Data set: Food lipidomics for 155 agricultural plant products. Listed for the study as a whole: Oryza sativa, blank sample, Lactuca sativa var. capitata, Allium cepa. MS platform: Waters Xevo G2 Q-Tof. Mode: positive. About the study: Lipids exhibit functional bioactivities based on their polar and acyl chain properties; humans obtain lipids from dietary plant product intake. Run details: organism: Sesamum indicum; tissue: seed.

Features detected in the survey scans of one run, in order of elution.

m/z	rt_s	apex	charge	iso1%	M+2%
353.319	129	7.0e2	-	-	-
207.159	129	5.8e2	-	-	-
693.236	129	1.4e3	-	-	-
237.222	129	1.3e3	-	-	-
199.175	129	6.0e2	-	-	-
128.106	129	4.7e2	-	-	-
691.239	130	1.2e3	-	-	-
391.279	130	8.5e2	-	-	-
566.136	130	6.2e2	-	-	-
127.109	130	4.8e2	-	-	-
656.286	130	3.9e2	-	-	-
567.577	130	3.7e2	-	-	-
572.391	131	1.1e3	-	-	-
567.287	131	9.3e2	-	-	-
267.144	131	5.5e2	-	-	-
279.161	132	7.4e2	-	-	-
746.257	132	5.9e2	-	-	-
283.259	132	5.3e2	-	-	-
512.330	132	4.5e2	-	-	-
251.185	134	1.0e3	-	-	-
391.285	134	9.0e2	-	-	-
199.171	134	5.4e2	-	-	-
346.290	134	5.4e2	-	-	-
105.953	135	4.2e2	-	-	-
193.140	136	5.7e2	-	-	-
127.113	136	6.3e2	-	-	-
283.264	137	9.5e2	-	-	-
337.260	137	8.0e2	-	-	-
418.234	137	5.6e2	-	-	-
333.298	137	4.6e2	-	-	-
391.279	137	9.8e2	-	-	-
195.121	138	6.9e2	-	-	-
171.131	138	5.1e2	-	-	-
346.285	138	4.5e2	-	-	-
584.464	138	5.7e2	-	-	-
568.394	138	5.0e2	-	-	-
111.092	138	3.9e2	-	-	-
315.252	138	5.0e2	-	-	-
331.283	138	3.8e2	-	-	-
107.070	138	3.6e2	-	-	-
524.371	138	7.6e2	-	-	-
279.159	138	7.4e2	-	-	-
103.954	139	7.0e2	-	-	-
289.271	139	6.3e2	-	-	-
139.048	139	5.3e2	-	-	-
275.257	139	4.1e2	-	-	-
418.244	139	4.4e2	-	-	-
422.294	139	4.1e2	1	36	-
205.078	139	3.7e2	-	-	-
179.070	139	7.1e2	-	-	-
193.146	139	5.4e2	-	-	-
584.474	139	3.8e2	1	44	-
328.282	139	3.6e2	-	-	-
245.227	139	1.2e3	-	-	-
251.181	139	9.1e2	-	-	-
281.244	139	5.7e2	-	-	-
171.109	139	4.8e2	-	-	-
102.089	139	3.6e2	-	-	-
361.293	140	1.2e3	1	29	-
157.097	140	3.5e2	-	-	-
393.239	140	1.4e3	-	-	-
151.097	140	7.8e2	-	-	-
540.452	140	5.8e2	-	-	-
387.325	140	4.1e2	-	-	-
281.250	141	1.0e3	-	-	-
338.270	141	7.6e2	-	-	-
389.257	141	6.8e2	-	-	-
258.118	141	4.5e2	-	-	-
256.250	141	4.4e2	-	-	-
267.144	141	6.2e2	-	-	-
463.185	141	6.0e2	-	-	-
303.289	141	4.4e2	-	-	-
556.376	141	6.3e2	-	-	-
151.093	141	6.2e2	-	-	-
335.223	142	4.0e2	-	-	-
205.082	142	3.8e2	-	-	-
417.297	142	3.7e2	-	-	-
346.289	142	6.0e2	-	-	-
329.272	142	3.6e2	-	-	-
151.101	142	4.2e2	-	-	-
580.408	142	5.1e2	-	-	-
256.266	142	5.1e2	-	-	-
127.108	142	5.0e2	-	-	-
352.321	142	4.8e2	-	-	-
121.124	143	8.2e2	-	-	-
422.296	143	4.1e2	1	34	-
179.066	143	4.9e2	-	-	-
418.234	143	4.3e2	-	-	-
496.418	143	6.1e2	-	-	-
566.383	143	1.3e3	-	-	-
149.024	143	7.8e2	-	-	-
226.182	143	4.4e2	-	-	-
151.097	144	7.1e2	-	-	-
580.398	144	6.4e2	-	-	-
237.172	144	4.0e2	-	-	-
139.046	144	5.5e2	-	-	-
199.171	145	6.1e2	-	-	-
405.261	145	5.1e2	-	-	-
279.165	145	4.6e2	-	-	-
229.193	145	4.1e2	-	-	-
267.151	146	6.0e2	-	-	-
419.307	146	5.4e2	-	-	-
327.080	146	5.2e2	-	-	-
391.284	146	1.5e3	1	26	-
271.275	146	1.3e3	-	-	-
100.074	146	7.4e2	-	-	-
121.122	146	6.9e2	-	-	-
315.251	146	4.8e2	-	-	-
452.393	146	7.5e2	-	-	-
435.305	146	3.5e2	-	-	-
279.158	147	7.1e2	-	-	-
282.276	147	4.4e2	-	-	-
234.053	147	4.0e2	-	-	-
305.246	147	3.6e2	-	-	-
391.192	147	7.9e2	-	-	-
127.111	147	5.6e2	-	-	-
329.007	147	4.4e2	-	-	-
422.288	147	8.8e2	-	-	-
351.246	147	5.6e2	-	-	-
215.019	148	4.4e2	-	-	-
482.315	148	1.1e3	-	-	-
354.339	148	4.9e2	-	-	-
117.091	148	4.4e2	-	-	-
326.304	148	1.2e3	-	-	-
267.140	148	5.7e2	-	-	-
251.048	148	7.1e2	-	-	-
472.356	148	3.7e2	-	-	-
392.201	148	3.5e2	-	-	-
303.284	149	7.5e2	-	-	-
149.021	149	6.3e2	-	-	-
199.167	149	5.6e2	-	-	-
419.312	149	4.6e2	-	-	-
163.133	149	4.5e2	-	-	-
550.381	149	4.5e2	-	-	-
566.396	149	4.3e2	-	-	-
452.397	149	3.5e2	-	-	-
391.205	149	1.3e3	-	-	-
251.187	149	1.1e3	-	-	-
309.219	149	6.7e2	-	-	-
279.168	149	6.0e2	-	-	-
267.152	149	4.3e2	-	-	-
107.069	149	3.6e2	-	-	-
283.264	149	8.2e2	1	32	-
524.377	149	5.9e2	-	-	-
482.321	149	4.2e2	-	-	-
355.338	150	5.9e2	-	-	-
111.091	150	5.0e2	-	-	-
285.217	150	3.8e2	-	-	-
117.093	150	3.6e2	-	-	-
327.084	150	4.3e2	-	-	-
389.275	150	3.8e2	-	-	-
207.161	150	3.6e2	-	-	-
336.324	151	8.7e2	-	-	-
142.937	151	6.2e2	-	-	-
228.188	151	7.4e2	-	-	-
198.159	151	4.8e2	-	-	-
295.257	151	4.5e2	-	-	-
347.314	151	3.7e2	-	-	-
139.048	151	3.7e2	-	-	-
391.282	151	1.6e3	-	-	-
283.260	151	1.1e3	-	-	-
127.111	151	4.9e2	-	-	-
566.388	152	9.1e2	-	-	-
119.093	152	4.9e2	-	-	-
371.095	152	4.2e2	-	-	-
149.021	152	1.0e3	-	-	-
251.184	152	8.7e2	-	-	-
336.329	152	6.7e2	-	-	-
156.112	152	5.2e2	-	-	-
102.090	152	4.8e2	-	-	-
554.176	152	4.5e2	-	-	-
226.178	152	3.6e2	-	-	-
103.111	153	4.8e2	-	-	-
303.291	153	4.0e2	-	-	-
187.129	153	3.6e2	-	-	-
237.169	153	5.0e2	-	-	-
348.302	153	3.8e2	-	-	-
364.356	153	3.8e2	-	-	-
141.128	153	3.5e2	-	-	-
353.265	153	1.4e3	-	-	-
313.268	153	6.7e2	-	-	-
566.382	153	6.5e2	-	-	-
419.305	153	5.9e2	-	-	-
142.942	153	3.7e2	-	-	-
331.283	154	1.3e3	1	29	-
674.458	154	1.3e3	-	-	-
337.291	154	4.5e2	-	-	-
199.169	154	6.6e2	-	-	-
348.308	154	4.0e2	-	-	-
380.351	154	5.0e2	-	-	-
460.362	154	5.0e2	-	-	-
283.281	154	5.6e2	-	-	-
283.262	155	5.8e2	-	-	-
309.226	155	4.0e2	-	-	-
195.122	155	4.0e2	-	-	-
357.308	155	5.6e2	-	-	-
164.959	155	5.3e2	-	-	-
524.393	155	4.8e2	-	-	-
419.330	155	4.4e2	-	-	-
352.325	155	4.2e2	-	-	-
121.122	155	9.5e2	-	-	-
524.385	155	3.9e2	-	-	-
117.090	155	3.8e2	-	-	-
193.143	156	7.1e2	-	-	-
303.288	156	6.4e2	-	-	-
245.007	156	3.6e2	-	-	-
594.412	156	9.8e2	-	-	-
163.129	156	4.6e2	-	-	-
405.270	156	4.0e2	-	-	-
129.105	156	5.8e2	-	-	-
129.097	156	4.7e2	-	-	-
127.111	156	4.3e2	-	-	-
139.043	157	5.6e2	-	-	-
293.174	157	5.3e2	-	-	-
392.293	157	5.1e2	-	-	-
103.956	157	7.3e2	-	-	-
504.328	157	6.2e2	-	-	-
151.097	157	5.8e2	-	-	-
195.127	157	5.7e2	-	-	-
595.414	157	3.5e2	-	-	-
114.090	157	7.6e2	-	-	-
103.114	157	6.5e2	-	-	-
103.960	157	5.7e2	-	-	-
111.092	157	3.7e2	-	-	-
272.281	157	3.5e2	-	-	-
433.302	158	4.0e2	-	-	-
207.158	158	3.8e2	-	-	-
139.050	158	6.5e2	-	-	-
163.134	158	5.7e2	-	-	-
392.287	158	5.6e2	-	-	-
102.092	158	4.6e2	-	-	-
524.391	158	4.3e2	-	-	-
199.167	158	5.2e2	-	-	-
205.089	158	4.9e2	-	-	-
282.275	158	8.5e2	-	-	-
566.382	158	4.9e2	-	-	-
401.214	158	4.4e2	-	-	-
193.139	158	3.6e2	-	-	-
251.185	159	1.2e3	-	-	-
151.094	159	5.4e2	-	-	-
205.083	159	4.2e2	-	-	-
384.347	159	4.2e2	-	-	-
145.983	159	4.2e2	-	-	-
554.174	159	4.1e2	-	-	-
363.308	159	1.1e3	-	-	-
171.131	159	4.4e2	-	-	-
419.317	160	7.5e2	-	-	-
121.118	160	6.0e2	-	-	-
309.222	160	4.4e2	-	-	-
338.341	160	4.3e2	-	-	-
375.338	160	1.1e3	-	-	-
103.112	160	6.8e2	-	-	-
371.097	160	3.8e2	-	-	-
460.354	160	5.4e2	-	-	-
395.241	160	5.3e2	-	-	-
185.117	160	3.6e2	-	-	-
139.053	160	3.5e2	-	-	-
265.252	161	6.4e2	-	-	-
566.378	161	5.8e2	-	-	-
267.146	161	5.1e2	-	-	-
215.021	161	5.0e2	-	-	-
195.122	161	3.9e2	-	-	-
394.331	162	3.6e2	-	-	-
199.174	162	6.2e2	-	-	-
199.169	162	6.1e2	-	-	-
566.391	162	4.7e2	-	-	-
392.282	162	4.1e2	-	-	-
139.043	163	6.3e2	-	-	-
195.129	163	5.6e2	-	-	-
461.333	163	5.2e2	-	-	-
207.161	163	4.3e2	-	-	-
130.046	163	4.3e2	-	-	-
486.379	163	4.1e2	-	-	-
417.297	164	3.7e2	-	-	-
193.144	164	8.6e2	-	-	-
271.262	164	8.3e2	-	-	-
524.402	164	7.0e2	-	-	-
339.345	164	4.6e2	-	-	-
127.110	164	7.8e2	-	-	-
504.323	164	4.9e2	-	-	-
599.434	164	4.8e2	-	-	-
389.143	164	1.3e3	-	-	-
419.313	164	1.1e3	-	-	-
556.383	164	6.2e2	-	-	-
460.367	165	5.8e2	-	-	-
422.286	165	4.3e2	-	-	-
405.266	165	4.1e2	-	-	-
267.141	165	7.2e2	-	-	-
337.163	165	4.5e2	-	-	-
418.245	165	4.2e2	-	-	-
394.215	165	1.4e3	-	-	-
149.023	165	1.0e3	-	-	-
387.146	165	9.8e2	-	-	-
461.367	165	4.4e2	-	-	-
303.231	165	6.7e2	-	-	-
299.274	165	6.3e2	-	-	-
342.158	165	5.4e2	-	-	-
345.296	165	4.8e2	-	-	-
209.155	166	1.0e3	-	-	-
279.160	166	7.9e2	-	-	-
445.375	166	5.4e2	-	-	-
385.348	166	5.1e2	-	-	-
175.147	166	4.6e2	-	-	-
309.224	166	4.2e2	-	-	-
226.180	166	1.2e3	-	-	-
442.400	166	4.7e2	-	-	-
524.397	166	4.2e2	-	-	-
135.101	166	3.8e2	-	-	-
163.147	167	9.1e2	-	-	-
149.132	167	5.7e2	-	-	-
208.171	167	3.8e2	-	-	-
449.332	167	3.7e2	-	-	-
408.305	167	1.2e3	-	-	-
371.311	167	9.9e2	-	-	-
139.046	167	6.1e2	-	-	-
327.083	167	4.6e2	-	-	-
151.093	167	4.2e2	-	-	-
244.185	168	5.8e2	-	-	-
193.165	168	4.1e2	-	-	-
195.123	168	4.4e2	-	-	-
164.958	168	6.2e2	-	-	-
392.286	168	6.1e2	-	-	-
420.320	168	4.8e2	-	-	-
524.389	169	6.1e2	-	-	-
279.156	169	5.8e2	-	-	-
103.956	169	5.7e2	-	-	-
237.170	169	4.0e2	-	-	-
207.157	169	5.0e2	-	-	-
338.338	170	1.3e3	-	-	-
117.090	170	4.5e2	-	-	-
287.226	170	8.2e2	-	-	-
139.040	170	7.2e2	-	-	-
193.146	170	6.6e2	-	-	-
444.384	170	4.1e2	-	-	-
393.293	170	4.0e2	-	-	-
401.229	170	4.0e2	-	-	-
284.292	170	1.2e3	-	-	-
251.187	170	1.0e3	-	-	-
151.096	170	8.3e2	-	-	-
105.955	170	4.0e2	-	-	-
207.161	170	3.7e2	-	-	-
157.132	171	3.6e2	-	-	-
338.344	171	1.5e3	1	27	-
339.339	171	5.0e2	-	-	-
207.147	171	3.9e2	-	-	-
183.099	171	8.0e2	-	-	-
461.328	171	6.9e2	-	-	-
107.071	171	4.2e2	-	-	-
552.400	172	1.4e3	-	-	-
392.291	172	6.4e2	-	-	-
279.157	172	6.3e2	-	-	-
271.276	172	6.9e2	-	-	-
419.314	172	8.6e2	-	-	-
385.348	172	4.8e2	-	-	-
117.090	172	4.3e2	-	-	-
553.400	173	4.7e2	-	-	-
256.223	173	4.6e2	-	-	-
524.394	173	5.7e2	-	-	-
251.185	173	1.2e3	-	-	-
492.357	174	4.8e2	-	-	-
424.277	174	4.5e2	-	-	-
191.139	174	9.4e2	-	-	-
417.370	174	7.4e2	-	-	-
163.147	174	6.8e2	-	-	-
173.132	175	1.4e3	-	-	-
193.157	175	8.9e2	-	-	-
227.164	175	7.0e2	-	-	-
207.162	175	5.3e2	-	-	-
444.380	175	1.6e3	-	-	-
287.223	175	8.6e2	-	-	-
181.156	175	7.9e2	-	-	-
334.305	175	3.5e2	-	-	-
226.178	175	1.0e3	-	-	-
211.169	175	8.9e2	-	-	-
195.122	175	4.5e2	-	-	-
341.264	175	3.6e2	-	-	-
193.144	176	6.7e2	-	-	-
267.146	177	4.2e2	-	-	-
199.169	177	4.4e2	-	-	-
114.089	178	6.4e2	-	-	-
283.255	178	5.2e2	-	-	-
279.158	178	7.4e2	-	-	-
139.045	178	7.3e2	-	-	-
284.257	178	4.2e2	-	-	-
338.330	178	5.8e2	-	-	-
339.335	178	5.8e2	-	-	-
419.318	178	7.5e2	-	-	-
504.333	178	4.5e2	-	-	-
171.129	178	4.3e2	-	-	-
267.142	178	3.8e2	-	-	-
327.277	178	3.6e2	-	-	-
418.247	179	4.7e2	-	-	-
157.137	179	3.7e2	-	-	-
114.087	179	8.1e2	-	-	-
293.174	179	5.4e2	-	-	-
371.321	179	4.3e2	-	-	-
127.114	179	3.6e2	-	-	-
271.271	179	4.6e2	-	-	-
226.184	179	3.8e2	-	-	-
338.344	180	8.0e2	-	-	-
